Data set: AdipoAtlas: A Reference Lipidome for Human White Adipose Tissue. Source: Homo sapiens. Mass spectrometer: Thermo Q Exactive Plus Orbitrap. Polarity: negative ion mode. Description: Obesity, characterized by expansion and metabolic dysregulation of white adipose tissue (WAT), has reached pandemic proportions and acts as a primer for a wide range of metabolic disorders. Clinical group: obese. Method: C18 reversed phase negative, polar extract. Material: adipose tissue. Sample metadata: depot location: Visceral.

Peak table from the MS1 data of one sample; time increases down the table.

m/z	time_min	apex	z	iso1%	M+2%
714.508	16.98	4.3e5	1	40	-
740.524	16.98	3.2e5	1	43	-
226.966	16.98	1.6e5	-	-	-
758.534	16.98	9.2e4	1	38	-
598.505	16.98	6.1e4	1	45	-
796.550	16.98	5.6e4	-	-	-
965.554	16.98	4.5e4	-	-	-
1074.509	16.98	4.5e4	-	-	-
782.495	16.98	4.4e4	1	44	-
1007.525	16.98	4.3e4	-	-	-
808.511	16.98	4.1e4	-	-	-
594.510	16.98	3.7e4	-	-	-
108.935	17.00	1.6e5	-	-	-
115.921	17.01	1.4e5	-	-	-
814.500	17.01	4.4e4	-	-	-
178.978	17.01	2.3e5	-	-	-
226.966	17.01	1.5e5	-	-	-
964.550	17.01	7.5e4	-	-	-
256.955	17.01	5.2e4	-	-	-
716.514	17.01	4.4e4	-	-	-
772.528	17.03	1.3e5	-	-	-
773.532	17.03	1.1e5	1	31	-
746.513	17.04	4.5e5	1	49	-
761.581	17.04	2.5e5	1	48	13
808.550	17.04	1.7e5	-	-	-
734.534	17.08	1.1e5	-	-	-
809.553	17.12	9.4e4	-	-	-
627.464	17.12	6.8e4	-	-	-
927.562	17.12	5.0e4	-	-	-
737.582	17.12	4.7e4	1	44	-
865.591	17.13	7.2e5	1	51	13
796.598	17.13	5.1e5	-	-	-
764.544	17.13	3.2e5	1	44	8
566.515	17.13	2.9e5	-	-	-
178.978	17.13	2.3e5	1	5	-
933.579	17.13	2.1e5	1	53	-
1001.566	17.13	6.1e4	-	-	-
735.537	17.13	5.5e4	1	29	-
864.586	17.13	4.9e4	-	-	-
786.529	17.13	4.6e4	-	-	-
813.574	17.13	4.6e4	-	-	-
792.568	17.13	4.4e4	-	-	-
760.550	17.16	3.6e5	1	44	-
567.519	17.16	1.1e5	1	21	-
178.978	17.20	2.3e5	-	-	-
226.966	17.22	1.5e5	-	-	-
836.581	17.23	4.8e5	1	55	-
790.560	17.23	3.8e5	1	51	-
878.553	17.23	1.9e5	1	62	-
947.543	17.23	4.4e4	-	-	-
178.978	17.25	2.4e5	-	-	-
828.536	17.25	4.1e4	-	-	-
946.540	17.27	8.3e4	-	-	-
592.531	17.27	5.9e4	-	-	-
765.527	17.27	5.8e4	-	-	-
904.569	17.27	5.6e4	1	52	-
789.548	17.27	3.8e4	-	-	-
160.976	17.28	6.9e4	-	-	-
134.865	17.29	7.9e5	-	-	-
858.546	17.29	4.3e4	-	-	-
709.552	17.30	1.4e5	1	39	12
764.523	17.30	1.1e5	-	-	-
784.550	17.30	1.0e5	1	50	-
840.576	17.30	8.1e4	1	52	15
839.564	17.30	7.5e4	-	-	-
788.544	17.30	7.1e4	-	-	-
226.966	17.32	1.7e5	-	-	-
838.561	17.33	1.4e5	-	-	-
673.501	17.33	7.9e4	1	27	-
653.480	17.33	6.3e4	-	-	-
134.865	17.33	8.3e5	-	-	-
725.522	17.39	9.8e4	-	-	-
690.508	17.39	7.8e4	-	-	-
158.975	17.41	2.5e5	-	-	-
672.497	17.41	2.0e5	-	-	-
858.488	17.41	1.8e5	1	45	-
884.503	17.41	7.6e4	1	68	-
160.976	17.41	6.5e4	-	-	-
906.584	17.41	6.3e4	-	-	-
263.877	17.41	5.8e4	-	-	-
736.550	17.41	4.5e4	1	41	-
691.511	17.41	4.2e4	-	-	-
134.865	17.42	9.2e5	-	-	-
790.500	17.42	5.5e5	1	47	12
838.597	17.42	4.6e5	1	53	14
816.516	17.42	2.5e5	1	51	17
115.921	17.42	2.0e5	-	-	-
926.475	17.42	8.7e4	1	41	-
775.548	17.42	6.9e4	-	-	-
780.472	17.42	4.7e4	-	-	-
920.459	17.42	4.3e4	1	51	-
852.470	17.43	3.8e4	1	65	-
679.495	17.46	4.0e4	-	-	-
812.581	17.48	1.1e6	1	53	12
572.481	17.48	1.0e6	1	38	29
854.553	17.48	3.7e5	1	49	13
599.500	17.48	2.7e5	1	40	8
650.498	17.48	2.2e5	1	44	-
922.540	17.48	1.5e5	1	46	-
608.507	17.48	1.5e5	1	45	9
774.544	17.48	1.4e5	-	-	-
880.569	17.48	1.3e5	1	55	-
762.566	17.48	1.3e5	1	43	12
536.503	17.48	1.2e5	-	-	-
626.536	17.48	8.9e4	1	36	-
990.527	17.48	5.7e4	1	48	-
607.510	17.48	4.7e4	-	-	-
134.865	17.49	9.2e5	-	-	-
696.487	17.49	4.3e4	1	61	-
160.976	17.51	6.2e4	-	-	-
537.507	17.51	3.7e4	-	-	-
134.865	17.52	8.6e5	-	-	-
948.556	17.52	4.9e4	-	-	-
822.566	17.52	4.3e4	-	-	-
582.490	17.52	4.3e4	-	-	-
226.966	17.53	1.9e5	-	-	-
115.921	17.55	1.8e5	-	-	-
121.029	17.55	8.3e4	-	-	-
316.948	17.58	3.4e5	1	6	-
854.591	17.58	2.6e5	1	59	17
816.576	17.58	2.1e5	1	57	-
108.935	17.58	1.5e5	-	-	-
294.953	17.58	8.4e4	-	-	-
814.560	17.58	6.8e4	-	-	-
186.929	17.58	6.0e4	-	-	-
134.865	17.58	9.5e5	-	-	-
310.931	17.58	2.0e5	1	7	-
138.860	17.58	9.8e4	-	-	-
860.503	17.58	4.0e4	-	-	-
922.577	17.58	3.8e4	1	50	-
520.910	17.60	4.2e4	-	-	-
115.921	17.61	2.0e5	-	-	-
248.960	17.62	4.9e5	1	5	-
180.973	17.62	2.2e5	-	-	-
446.906	17.62	9.4e4	-	-	-
164.927	17.62	6.4e4	-	-	-
724.529	17.63	8.4e5	1	44	12
834.488	17.63	1.3e5	1	49	-
792.517	17.63	1.2e5	1	50	-
902.475	17.63	6.4e4	-	-	-
612.494	17.63	5.5e4	-	-	-
824.581	17.63	5.0e4	-	-	-
778.539	17.63	4.7e4	-	-	-
134.865	17.64	9.7e5	-	-	-
134.866	17.64	5.8e5	-	-	-
242.943	17.64	4.1e5	-	-	-
766.500	17.64	3.1e5	1	41	11
629.511	17.64	2.7e5	1	35	9
378.918	17.64	1.9e5	1	8	-
100.933	17.64	1.6e5	-	-	-
384.935	17.64	1.5e5	-	-	-
743.543	17.64	7.9e4	-	-	-
452.923	17.64	7.9e4	-	-	-
362.941	17.64	7.5e4	-	-	-
598.497	17.64	6.9e4	-	-	-
129.976	17.64	6.2e4	-	-	-
304.914	17.64	5.9e4	-	-	-
306.919	17.64	5.5e4	-	-	-
514.893	17.64	5.0e4	-	-	-
946.579	17.64	4.9e4	-	-	-
639.520	17.64	4.6e4	-	-	-
612.546	17.64	4.3e4	-	-	-
254.917	17.65	6.1e4	-	-	-
238.932	17.65	5.2e4	-	-	-
104.954	17.65	3.8e4	-	-	-
146.961	17.65	1.1e5	-	-	-
102.957	17.65	8.9e4	-	-	-
160.976	17.65	7.1e4	-	-	-
368.889	17.65	3.7e4	-	-	-
792.555	17.67	3.9e5	1	49	14
178.978	17.67	1.9e5	-	-	-
742.539	17.67	1.6e5	-	-	-
638.517	17.67	1.1e5	-	-	-
726.498	17.67	9.3e4	1	54	17
592.511	17.67	4.4e4	1	54	-
1266.035	17.67	4.1e4	1	76	36
608.526	17.68	7.7e5	1	42	9
814.598	17.68	4.9e5	1	54	13
680.508	17.68	4.1e5	1	41	9
878.592	17.68	3.2e5	1	54	-
184.007	17.68	2.1e5	-	-	-
856.568	17.68	9.0e4	1	39	13
790.588	17.68	8.8e4	1	24	-
882.585	17.68	7.4e4	1	50	-
239.060	17.68	6.7e4	-	-	-
860.542	17.68	4.5e4	1	40	-
606.496	17.68	3.9e4	-	-	-
788.582	17.69	6.5e5	-	-	-
656.547	17.69	1.0e5	1	46	13
766.539	17.69	6.3e4	1	47	-
911.571	17.70	4.4e4	1	60	-
789.585	17.72	3.4e5	-	-	-
843.584	17.72	1.5e5	1	46	15
914.535	17.73	6.5e4	1	50	-
828.631	17.73	3.8e4	-	-	-
112.985	17.76	1.2e6	-	-	-
108.935	17.76	1.5e5	-	-	-
777.604	17.77	2.2e5	1	20	4
736.529	17.77	1.6e5	1	41	-
146.961	17.77	9.8e4	-	-	-
